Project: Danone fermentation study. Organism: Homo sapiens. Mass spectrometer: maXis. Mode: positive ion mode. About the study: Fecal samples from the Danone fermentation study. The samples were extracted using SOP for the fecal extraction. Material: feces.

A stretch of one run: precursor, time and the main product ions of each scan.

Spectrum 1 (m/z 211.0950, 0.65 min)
95.0350 56
95.0487 56
102.8643 56
102.9834 65
105.0336 177
106.0414 52
116.0040 67
121.0677 56
125.9813 92
147.0455 81
149.0582 999
163.0912 60
164.0715 79
173.0570 73
179.0625 71
195.1214 106
207.0540 63
211.0925 799

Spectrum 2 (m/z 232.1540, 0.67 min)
85.0255 999
88.0393 701
105.0381 684
113.1002 613
142.0561 526
145.0144 526
145.0445 543
146.0245 859
151.0617 578
163.9467 526
168.1255 596
171.0230 613
173.0780 596
174.1179 508
179.0631 666
191.9863 526
192.0266 578
209.0781 736

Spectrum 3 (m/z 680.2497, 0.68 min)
123.0777 46
287.8818 54
289.0783 80
337.1051 371
338.1100 154
365.1348 999
366.1349 145
434.1465 42
446.0778 50
505.0613 43

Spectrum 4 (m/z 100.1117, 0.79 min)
81.0656 89
100.1127 999

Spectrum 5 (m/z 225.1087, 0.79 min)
90.0623 52
93.0669 58
108.0440 56
114.0437 78
127.0793 76
135.0526 84
148.9839 56
159.9665 54
161.0521 66
163.0358 60
179.0757 50
181.0918 56
192.0380 52
196.9790 56
201.0471 56
201.9628 80
208.1344 54
225.1068 999

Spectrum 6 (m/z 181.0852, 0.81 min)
97.9684 69
113.9644 99
115.9764 85
116.0035 76
128.0598 92
135.0837 72
137.0198 89
138.0689 115
144.0592 102
146.0001 108
153.0541 102
158.9894 108
159.9677 155
161.0118 112
162.0885 72
164.0822 89
165.0764 72
181.0850 999

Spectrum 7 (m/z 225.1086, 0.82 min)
85.9338 34
99.0429 32
105.0312 44
121.0655 35
122.0593 35
123.0794 32
145.0549 34
165.0538 40
165.0979 33
174.0361 49
179.0336 35
179.0706 62
195.0854 37
200.9783 43
206.0777 66
209.0464 35
219.0200 41
225.1072 999

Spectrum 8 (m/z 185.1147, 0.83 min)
95.0844 80
98.0612 66
98.9667 85
111.0769 130
114.0343 66
115.0070 74
117.9849 64
125.0609 114
126.0893 74
127.0784 80
139.0772 162
139.1116 66
149.0146 66
149.0484 74
149.0984 77
162.0515 72
167.0656 135
185.1148 999

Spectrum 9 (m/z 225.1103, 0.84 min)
79.0553 66
96.0342 64
97.9681 80
100.1112 114
114.0550 62
119.0586 52
120.9884 56
128.0583 76
139.9999 50
151.0724 72
153.0408 68
153.0606 54
160.1105 50
161.9686 52
180.1363 54
201.0611 68
205.0223 50
225.1087 999

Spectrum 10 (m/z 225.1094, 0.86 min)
77.0366 31
105.0374 54
121.0535 44
121.1020 30
149.0585 52
152.0389 37
153.0529 70
157.0877 36
158.0537 34
163.0704 29
171.1254 30
172.9508 31
182.9493 34
187.0226 31
191.0686 31
206.0812 49
207.0998 29
225.1084 999

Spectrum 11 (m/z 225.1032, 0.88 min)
85.0620 624
105.0703 624
109.0272 599
111.0472 724
124.0755 574
126.0424 549
140.9910 599
147.0392 624
153.0501 624
163.0033 749
170.0332 949
171.9885 824
187.9793 699
189.0844 824
195.0620 624
206.0711 599
207.1119 999
208.0218 949

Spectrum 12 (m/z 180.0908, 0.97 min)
85.0651 50
118.0475 57
125.0968 119
142.0681 42
143.1051 96
144.0625 45
171.0860 999
180.0908 794
